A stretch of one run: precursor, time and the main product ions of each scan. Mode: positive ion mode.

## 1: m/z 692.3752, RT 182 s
#Mass	Int.
141.1020	0.56
169.0945	0.43
213.0877	0.36
240.1319	0.54
241.0819	0.48
298.1442	0.30
324.1296	0.30
342.1284	1.00
408.2253	0.36
499.3026	0.28

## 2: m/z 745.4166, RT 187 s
#Mass	Int.
115.0842	0.11
211.1549	0.09
243.1325	0.15
253.1618	0.18
342.1264	0.08
382.2044	0.09
453.2656	0.08
617.3590	0.13
705.9859	0.09
745.4198	1.00

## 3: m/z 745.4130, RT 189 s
#Mass	Int.
213.0755	0.17
240.1286	0.19
259.0759	0.17
382.2138	0.19
438.2668	0.23
492.1463	0.17
585.5749	0.17
622.0273	0.24
724.9786	0.17
745.4179	1.00

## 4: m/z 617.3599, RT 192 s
#Mass	Int.
211.1543	0.23
253.1634	0.34
393.9677	0.22
399.2350	0.19
455.9807	0.17
477.9948	0.17
516.3080	0.14
540.0068	0.47
558.0201	0.28
617.3600	1.00

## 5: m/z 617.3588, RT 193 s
#Mass	Int.
115.0853	0.16
253.1636	0.21
329.9588	0.16
415.9666	0.13
455.9883	0.15
475.9946	0.15
477.9824	0.18
540.0062	0.31
558.0176	0.21
617.3608	1.00

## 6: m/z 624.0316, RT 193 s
#Mass	Int.
477.9864	0.05
540.0049	0.11
622.0279	1.00

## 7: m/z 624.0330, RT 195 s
#Mass	Int.
477.9879	0.05
540.0049	0.13
558.0159	0.05
622.0282	1.00

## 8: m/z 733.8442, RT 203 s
#Mass	Int.
120.0808	0.19
130.9976	0.27
227.0668	0.44
245.0769	0.25
288.1164	0.23
316.1111	1.00
317.1151	0.29
387.1477	0.79
388.1441	0.20
644.0170	0.29

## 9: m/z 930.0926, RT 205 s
#Mass	Int.
159.1122	0.29
185.0878	0.30
187.1089	0.33
205.1172	1.00
213.0852	0.26
304.1807	0.31
326.1681	0.30
829.3570	0.24
927.9351	0.33
930.1061	0.28

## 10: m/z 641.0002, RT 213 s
#Mass	Int.
159.1095	0.82
181.0618	0.84
211.1479	0.62
245.0645	0.72
310.1360	0.80
355.1728	0.62
426.1686	0.62
470.1671	1.00
575.9680	0.65
602.0139	0.87

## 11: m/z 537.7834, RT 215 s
#Mass	Int.
129.0996	0.25
136.0751	0.19
159.0882	0.19
173.1256	1.00
183.1162	0.20
193.0938	0.22
202.1204	0.18
204.1338	0.28
229.1215	0.24
259.0895	0.22

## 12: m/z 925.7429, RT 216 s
#Mass	Int.
205.1179	1.00
206.1202	0.27
304.1862	0.37
399.1526	0.28
454.2193	0.31
780.3401	0.28
879.8789	0.28
913.3878	0.27
922.0215	0.30
922.9959	0.52

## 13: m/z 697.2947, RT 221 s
#Mass	Int.
175.1173	0.35
227.1151	0.19
244.1266	0.26
245.0674	0.21
287.1234	0.23
289.0827	0.30
409.2100	0.30
622.0266	0.20
694.8471	0.24
697.2891	1.00

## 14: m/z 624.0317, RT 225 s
#Mass	Int.
477.9887	0.05
540.0054	0.11
558.0149	0.05
622.0288	1.00

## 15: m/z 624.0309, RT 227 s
#Mass	Int.
477.9883	0.04
540.0054	0.12
558.0160	0.04
622.0287	1.00

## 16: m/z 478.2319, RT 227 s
#Mass	Int.
110.0689	0.28
120.0794	0.22
129.1025	1.00
130.1039	0.23
195.1123	0.33
213.1245	0.25
226.1172	0.26
300.1069	0.22
391.2314	0.23
403.2371	0.24

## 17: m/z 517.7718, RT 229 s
#Mass	Int.
120.0809	0.31
127.0846	0.42
129.1003	0.28
147.0414	0.23
155.0791	1.00
166.0547	0.24
186.1195	0.24
197.1287	0.42
254.1549	0.30
415.1586	0.24

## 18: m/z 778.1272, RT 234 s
#Mass	Int.
133.0589	0.41
185.0942	0.27
189.0868	0.27
201.0852	0.31
227.0647	0.78
245.0734	0.25
262.1033	0.26
288.1140	0.36
316.1142	1.00
317.1064	0.30

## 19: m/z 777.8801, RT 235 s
#Mass	Int.
129.1017	0.23
133.0612	0.36
187.0694	0.33
189.0854	0.30
227.0646	0.77
245.0741	0.73
262.0981	0.23
316.1144	1.00
317.1197	0.22
387.1490	0.47

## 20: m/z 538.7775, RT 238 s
#Mass	Int.
129.1019	1.00
130.0559	0.18
136.0682	0.22
209.0925	0.18
213.0856	0.24
226.1182	0.19
244.1279	0.26
247.0771	0.18
366.1806	0.17
519.2840	0.19

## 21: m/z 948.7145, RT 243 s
#Mass	Int.
187.0681	0.17
187.1056	0.15
227.0656	0.20
245.0740	0.35
286.1073	0.15
316.1121	1.00
317.1138	0.20
387.1516	0.62
700.3243	0.15
732.3494	0.14

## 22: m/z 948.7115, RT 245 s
#Mass	Int.
129.1038	0.12
171.1116	0.13
227.0648	0.18
245.0770	0.33
259.1118	0.12
288.1176	0.14
316.1087	1.00
317.1183	0.20
387.1503	0.60
388.1470	0.13

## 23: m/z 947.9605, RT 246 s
#Mass	Int.
227.0669	0.82
245.0721	0.28
258.1076	0.22
288.1211	0.25
301.1504	0.26
316.1126	1.00
317.1171	0.30
387.1501	0.57
486.2203	0.30
700.3394	0.26

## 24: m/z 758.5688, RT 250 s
#Mass	Int.
133.0595	0.34
227.0656	0.60
245.0749	0.29
258.1060	0.23
286.1008	0.19
288.1177	0.20
298.1042	0.20
301.1483	0.22
316.1122	1.00
387.1511	0.41

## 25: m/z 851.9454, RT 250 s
#Mass	Int.
182.0798	0.14
187.1053	0.23
213.1285	0.16
279.1311	1.00
280.1331	0.24
390.1663	0.14
600.3510	0.13
623.0256	0.13
712.8521	0.12
712.9026	0.15

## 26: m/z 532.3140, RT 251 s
#Mass	Int.
129.1034	0.16
183.1525	0.28
184.1519	0.17
185.0884	0.19
211.1399	0.22
213.1229	0.24
285.0732	1.00
286.0786	0.20
310.1765	0.32
341.1488	0.17

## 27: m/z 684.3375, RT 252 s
#Mass	Int.
136.0729	0.12
159.0740	0.20
244.1329	0.15
323.1718	0.13
349.2072	0.12
353.1493	0.13
381.1892	0.14
448.2391	0.12
622.0222	1.00
623.0302	0.19

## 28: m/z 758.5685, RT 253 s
#Mass	Int.
129.1029	0.40
133.0601	0.38
169.0959	0.34
187.0706	0.35
227.0652	0.75
245.0744	0.29
258.1050	0.34
301.1479	0.41
316.1118	1.00
387.1486	0.43

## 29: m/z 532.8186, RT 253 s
#Mass	Int.
120.0805	0.27
129.1005	0.28
136.0762	0.38
183.1503	0.28
195.1178	0.34
213.1214	0.66
285.0723	1.00
286.0836	0.24
310.1745	0.32
352.2374	0.31

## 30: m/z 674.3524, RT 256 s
#Mass	Int.
98.0575	0.23
129.1002	1.00
187.0710	0.21
217.0764	0.23
454.2084	0.22
514.7903	0.80
515.2895	0.32
555.9557	0.26
638.3182	0.60
639.3077	0.20

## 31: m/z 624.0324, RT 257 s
#Mass	Int.
475.9930	0.04
477.9877	0.06
540.0057	0.14
558.0143	0.04
622.0281	1.00

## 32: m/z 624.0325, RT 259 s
#Mass	Int.
477.9877	0.06
540.0039	0.12
558.0129	0.04
622.0286	1.00

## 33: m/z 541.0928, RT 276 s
#Mass	Int.
148.0042	0.26
156.0715	0.20
199.1821	0.19
205.1870	0.15
231.1079	0.14
293.0399	1.00
313.1683	0.16
313.2176	0.15
430.0851	0.19
541.0906	0.32

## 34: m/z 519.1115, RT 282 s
#Mass	Int.
129.1011	0.11
130.0470	0.12
204.1051	0.11
213.0843	0.16
258.1574	0.12
271.0576	1.00
272.0602	0.35
281.1335	0.12
402.1653	0.11
463.2757	0.14

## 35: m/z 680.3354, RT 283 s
#Mass	Int.
200.1010	0.13
275.0401	0.13
278.1216	0.13
385.8703	0.13
540.0087	0.22
562.1294	0.14
577.3065	0.14
620.2779	0.13
622.0251	1.00
670.7984	0.15

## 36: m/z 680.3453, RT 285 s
#Mass	Int.
129.1006	0.21
132.1010	0.21
183.1480	0.20
214.1547	0.21
217.0881	0.20
337.1808	0.20
393.1445	0.23
622.0295	1.00
623.0170	0.25
676.8378	0.19

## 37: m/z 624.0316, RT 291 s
#Mass	Int.
477.9890	0.05
540.0063	0.12
558.0166	0.04
622.0281	1.00

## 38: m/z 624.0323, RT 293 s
#Mass	Int.
477.9892	0.04
540.0050	0.13
558.0153	0.05
622.0286	1.00

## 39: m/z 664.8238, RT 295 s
#Mass	Int.
110.0487	0.20
120.0826	0.31
177.1010	0.21
185.0931	0.21
205.0965	0.26
211.1412	0.29
229.1164	0.27
258.1377	0.21
301.1163	0.24
622.0341	1.00

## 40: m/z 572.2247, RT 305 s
#Mass	Int.
500.1400	0.18
516.1891	0.26
517.1974	0.21
534.1915	0.52
536.2297	0.30
552.2043	0.54
553.2093	0.32
554.2410	1.00
555.2363	0.33
556.2534	0.18

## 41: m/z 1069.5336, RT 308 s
#Mass	Int.
500.2171	0.83
518.2240	0.54
519.2253	0.30
538.2812	0.27
979.4793	0.48
980.4839	0.31
997.4919	1.00
998.4974	0.73
999.4805	0.24
1015.5002	0.33

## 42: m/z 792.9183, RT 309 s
#Mass	Int.
126.0199	0.54
337.2542	0.51
462.2670	0.69
480.2740	1.00
481.2738	0.39
500.2114	0.88
501.2183	0.43
518.2234	0.75
536.2320	0.38
538.2706	0.48

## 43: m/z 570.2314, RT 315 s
#Mass	Int.
159.1145	0.19
215.1422	0.19
516.1942	0.18
534.1979	0.41
552.2264	1.00
553.2176	0.39
554.2404	0.55
555.2296	0.28
561.7469	0.17
570.2233	0.32

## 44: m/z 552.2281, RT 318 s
#Mass	Int.
242.0848	0.04
500.2079	0.07
506.2130	0.04
518.2213	0.08
534.2233	0.19
535.2181	0.06
536.2354	0.25
537.2357	0.06
545.2158	0.04
552.2274	1.00

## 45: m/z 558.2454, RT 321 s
#Mass	Int.
337.1077	0.16
455.2015	0.12
506.2372	0.15
520.2335	0.19
522.2206	0.16
524.2451	0.12
538.2398	0.23
555.2504	0.27
556.2466	0.34
558.2444	1.00

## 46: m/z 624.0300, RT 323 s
#Mass	Int.
477.9883	0.05
540.0047	0.12
558.0166	0.04
622.0284	1.00

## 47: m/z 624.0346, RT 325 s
#Mass	Int.
477.9889	0.05
540.0052	0.13
558.0141	0.04
622.0289	1.00

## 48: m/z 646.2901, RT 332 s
#Mass	Int.
120.0765	0.31
129.1069	0.26
183.1126	0.22
308.0858	0.21
552.2289	0.81
554.2464	1.00
555.2443	0.34
572.2499	0.24
622.0319	0.31
644.0017	0.39

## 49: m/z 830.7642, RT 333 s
#Mass	Int.
173.1282	0.44
201.1217	1.00
205.1167	0.21
229.1193	0.31
259.0977	0.23
318.1506	0.19
358.1557	0.26
400.2114	0.21
457.2375	0.25
622.0232	0.22

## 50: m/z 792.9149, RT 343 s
#Mass	Int.
337.2520	0.31
462.2636	1.00
463.2685	0.44
480.2728	0.22
500.2130	0.29
501.2142	0.22
518.2244	0.20
538.2765	0.23
554.2457	0.22
555.2468	0.19

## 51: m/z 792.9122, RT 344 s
#Mass	Int.
337.2495	0.35
462.2632	1.00
463.2671	0.48
480.2770	0.20
484.2485	0.13
500.2137	0.33
501.2168	0.15
502.2230	0.12
538.2771	0.30
554.2464	0.35

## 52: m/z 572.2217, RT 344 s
#Mass	Int.
516.1835	0.74
517.1859	0.28
518.1840	0.23
534.1920	0.61
535.1951	0.19
552.2076	0.24
554.2444	1.00
555.2473	0.51
570.2135	0.31
572.2280	0.24

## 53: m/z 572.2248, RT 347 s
#Mass	Int.
514.1577	0.19
516.1813	1.00
517.1857	0.43
518.1868	0.30
534.1982	0.66
552.2076	0.35
554.2442	0.87
555.2481	0.52
556.2445	0.26
570.2155	0.28

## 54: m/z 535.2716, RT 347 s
#Mass	Int.
148.0036	1.00
337.2515	0.50
395.2557	0.34
413.2625	0.44
462.2648	0.76
463.2684	0.34
484.2471	0.86
500.2115	0.33
502.2565	0.57
520.2675	0.31

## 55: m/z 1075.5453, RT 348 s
#Mass	Int.
462.2672	0.31
480.2711	0.23
520.1644	0.24
538.2747	0.44
554.2426	0.44
560.2596	1.00
561.2617	0.48
1056.5275	0.22
1056.5743	0.25
1075.5524	0.33

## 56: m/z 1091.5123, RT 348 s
#Mass	Int.
183.1541	0.20
480.2787	0.18
518.1836	0.28
520.1768	0.32
538.2743	0.19
554.2466	0.31
560.2615	0.40
1088.9733	0.20
1089.5046	0.22
1091.5157	1.00

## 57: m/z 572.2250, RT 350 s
#Mass	Int.
355.2702	0.20
368.1536	0.19
516.1830	0.83
517.1868	0.46
518.1923	0.30
534.1946	0.53
554.2484	1.00
555.2450	0.36
570.2084	0.52
572.2268	0.21

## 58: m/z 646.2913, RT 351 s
#Mass	Int.
462.2701	0.07
524.2286	0.05
554.2441	1.00
555.2467	0.40
556.2490	0.14
560.2647	0.10
561.2588	0.05
572.2535	0.06
573.2650	0.06
644.0044	0.11

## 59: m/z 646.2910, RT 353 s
#Mass	Int.
120.0830	0.04
516.2137	0.05
554.2432	1.00
555.2466	0.27
556.2434	0.16
557.2455	0.06
558.2425	0.05
572.2502	0.14
613.6932	0.04
644.0029	0.09

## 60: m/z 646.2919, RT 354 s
#Mass	Int.
536.1862	0.07
552.2238	0.07
554.2434	1.00
555.2478	0.40
556.2453	0.17
560.2436	0.07
561.2493	0.07
572.2516	0.09
573.2676	0.07
644.0076	0.15

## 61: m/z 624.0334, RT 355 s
#Mass	Int.
477.9868	0.05
540.0039	0.11
558.0171	0.04
622.0292	1.00

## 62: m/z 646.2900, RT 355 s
#Mass	Int.
231.0990	0.06
526.2602	0.05
528.3167	0.07
554.2451	1.00
555.2474	0.32
556.2490	0.13
557.2525	0.15
560.2634	0.07
572.2527	0.11
644.0035	0.10

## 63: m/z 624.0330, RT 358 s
#Mass	Int.
477.9881	0.06
540.0058	0.13
558.0131	0.04
622.0286	1.00

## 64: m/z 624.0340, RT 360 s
#Mass	Int.
477.9882	0.05
540.0040	0.11
558.0152	0.05
622.0283	1.00

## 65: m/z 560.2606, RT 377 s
#Mass	Int.
208.0595	0.13
337.2477	0.29
393.1905	0.12
506.2193	0.14
524.2450	0.25
525.2452	0.18
526.2480	0.15
538.2662	0.13
542.2385	0.15
560.2602	1.00

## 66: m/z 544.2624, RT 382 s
#Mass	Int.
233.1930	0.19
378.1339	0.17
508.2478	0.34
524.2351	0.16
526.2545	0.21
527.2601	0.34
536.2181	0.22
538.2579	0.21
542.2415	0.40
544.2659	1.00

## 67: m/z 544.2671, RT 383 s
#Mass	Int.
138.0231	0.13
201.1674	0.16
211.1450	0.13
234.1876	0.22
506.2273	0.15
524.2328	0.12
526.2592	0.24
534.0641	0.12
542.2535	0.26
544.2644	1.00

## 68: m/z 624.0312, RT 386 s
#Mass	Int.
393.9673	0.04
477.9884	0.05
540.0052	0.12
558.0131	0.04
622.0287	1.00

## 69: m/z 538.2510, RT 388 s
#Mass	Int.
148.0033	0.09
395.2526	0.03
413.2690	0.09
484.2511	0.04
502.2335	0.17
504.2345	0.03
520.2390	0.24
521.2452	0.08
536.2273	0.07
538.2487	1.00

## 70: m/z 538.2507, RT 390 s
#Mass	Int.
148.0045	0.13
395.2617	0.04
413.2634	0.04
484.2454	0.07
502.2342	0.11
503.2277	0.06
520.2407	0.16
521.2490	0.06
536.2258	0.03
538.2489	1.00

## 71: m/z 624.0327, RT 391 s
#Mass	Int.
477.9884	0.05
540.0052	0.12
558.0145	0.05
622.0286	1.00

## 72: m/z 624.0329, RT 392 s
#Mass	Int.
477.9875	0.04
540.0052	0.12
622.0292	1.00

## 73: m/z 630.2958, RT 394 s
#Mass	Int.
203.1759	0.09
464.2996	0.08
489.1841	0.10
502.2324	0.13
520.2396	0.14
538.2470	1.00
539.2477	0.22
540.2573	0.09
544.2714	0.12
556.2617	0.22

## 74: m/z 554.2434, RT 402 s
#Mass	Int.
104.1382	0.05
126.0206	0.05
388.8942	0.05
435.0604	0.05
478.0715	0.05
500.2115	0.07
519.2172	0.05
536.2377	0.22
538.2549	0.12
554.2454	1.00

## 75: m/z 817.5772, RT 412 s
#Mass	Int.
102.0536	0.22
120.0816	0.26
129.0994	0.21
136.0786	0.25
355.2620	1.00
356.2604	0.25
373.2669	0.42
374.2777	0.36
615.2081	0.23
630.3210	0.22

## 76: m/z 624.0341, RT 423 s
#Mass	Int.
477.9886	0.06
540.0051	0.14
558.0164	0.05
622.0290	1.00

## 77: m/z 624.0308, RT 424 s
#Mass	Int.
477.9884	0.06
540.0039	0.13
558.0177	0.04
622.0284	1.00

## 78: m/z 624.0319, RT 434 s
#Mass	Int.
477.9895	0.06
540.0062	0.14
558.0182	0.04
622.0295	1.00

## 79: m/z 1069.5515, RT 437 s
#Mass	Int.
129.1027	0.19
141.0186	0.16
145.0476	0.37
159.0319	0.18
251.1454	0.16
405.3455	0.23
423.3618	1.00
424.3615	0.50
441.3598	0.15
567.4012	0.18

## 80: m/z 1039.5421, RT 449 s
#Mass	Int.
145.0526	0.46
199.0994	0.20
228.1797	0.18
332.9445	0.17
405.3529	0.57
423.3619	1.00
424.3669	0.19
544.2727	0.19
567.4122	0.36
878.5577	0.18

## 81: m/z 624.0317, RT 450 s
#Mass	Int.
475.9935	0.04
477.9883	0.05
540.0050	0.14
558.0140	0.05
622.0291	1.00

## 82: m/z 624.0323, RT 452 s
#Mass	Int.
475.9952	0.05
477.9891	0.06
540.0056	0.13
558.0153	0.04
622.0290	1.00

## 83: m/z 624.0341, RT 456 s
#Mass	Int.
475.9926	0.04
477.9884	0.06
540.0048	0.15
558.0154	0.06
622.0285	1.00

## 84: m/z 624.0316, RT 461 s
#Mass	Int.
477.9897	0.05
540.0045	0.13
558.0163	0.04
622.0282	1.00

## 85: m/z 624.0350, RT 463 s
#Mass	Int.
477.9885	0.05
540.0059	0.14
558.0176	0.04
622.0289	1.00

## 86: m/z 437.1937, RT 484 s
#Mass	Int.
119.0890	0.22
153.0802	0.18
159.1148	0.23
163.1435	0.25
174.9925	0.24
189.1638	0.24
201.1611	0.32
205.1950	0.18
376.3286	0.22
437.1928	1.00

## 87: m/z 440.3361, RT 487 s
#Mass	Int.
144.0995	0.17
145.0494	0.16
147.1167	0.13
159.1125	0.11
189.1589	0.24
191.0165	0.12
201.1601	0.12
203.1779	0.20
219.2173	0.12
440.3351	1.00

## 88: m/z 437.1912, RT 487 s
#Mass	Int.
129.1499	0.32
136.9275	0.35
145.0489	0.43
151.1117	0.28
151.1459	0.32
175.1420	0.37
201.1629	0.33
203.1795	0.56
280.8430	0.39
437.1883	1.00

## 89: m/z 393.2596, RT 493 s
#Mass	Int.
106.9866	0.10
121.1096	0.10
130.9998	0.10
184.0730	0.13
302.1068	0.12
321.2305	0.13
337.1081	0.11
340.0267	0.09
347.2911	0.10
393.2584	1.00

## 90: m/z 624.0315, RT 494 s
#Mass	Int.
477.9890	0.04
540.0048	0.11
622.0283	1.00

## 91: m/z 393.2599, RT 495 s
#Mass	Int.
120.9739	0.10
130.9999	0.10
149.0225	0.10
176.9976	0.09
186.9608	0.11
270.2361	0.09
290.9784	0.12
316.9415	0.11
391.2385	0.11
393.2586	1.00

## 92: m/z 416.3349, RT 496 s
#Mass	Int.
111.0805	0.15
133.0631	0.13
144.1020	0.21
145.0473	0.24
162.1112	0.15
219.2105	0.12
339.2487	0.13
347.1578	0.11
414.3716	0.15
416.3323	1.00

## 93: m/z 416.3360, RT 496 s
#Mass	Int.
119.0851	0.18
133.0641	0.11
144.1016	0.25
145.0473	0.21
219.2117	0.11
227.8734	0.09
323.1296	0.09
339.2539	0.10
414.3731	0.09
416.3362	1.00

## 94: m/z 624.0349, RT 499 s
#Mass	Int.
477.9890	0.05
540.0059	0.15
558.0160	0.05
622.0286	1.00

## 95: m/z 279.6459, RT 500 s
#Mass	Int.
118.9226	0.50
124.9982	0.86
136.9306	0.92
154.9411	0.49
162.9449	0.88
166.0615	0.51
180.9582	0.37
184.0728	1.00
192.9559	0.39
240.0955	0.46

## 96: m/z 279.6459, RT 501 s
#Mass	Int.
98.9852	0.19
118.9197	0.17
125.0003	0.52
136.9306	0.39
162.9451	0.32
166.0609	0.41
180.9568	0.20
181.0216	0.14
184.0718	1.00
240.0990	0.18

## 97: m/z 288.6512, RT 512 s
#Mass	Int.
112.9908	0.19
118.9172	0.31
124.9989	0.37
136.9306	0.80
180.9576	0.31
184.0723	1.00
192.9575	0.22
196.9295	0.19
210.9653	0.27
240.0991	0.49

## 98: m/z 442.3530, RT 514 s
#Mass	Int.
95.0855	0.14
131.0023	0.13
144.1003	0.21
184.0740	0.21
239.2296	0.19
264.2619	0.14
296.0463	0.14
313.1972	0.17
313.6834	0.14
442.3531	1.00

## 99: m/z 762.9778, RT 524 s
#Mass	Int.
104.1067	1.00
184.0733	0.52
313.2690	0.16
459.2454	0.57
478.3263	0.24
496.3386	0.22
515.3097	0.40
515.8113	0.22
518.3217	0.72
762.9749	0.20

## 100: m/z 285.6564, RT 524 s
#Mass	Int.
104.1076	0.41
112.9907	0.26
125.0010	0.20
136.9297	0.44
162.9454	0.46
180.9552	0.24
184.0737	1.00
192.9547	0.29
210.9667	0.22
216.9808	0.23

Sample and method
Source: Mus musculus
Acquired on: maXis
Preparation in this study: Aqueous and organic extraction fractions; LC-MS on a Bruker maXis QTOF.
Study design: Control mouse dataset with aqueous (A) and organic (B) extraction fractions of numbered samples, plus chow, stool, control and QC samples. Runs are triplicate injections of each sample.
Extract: aqueous
Project: Mouse dataset
MassIVE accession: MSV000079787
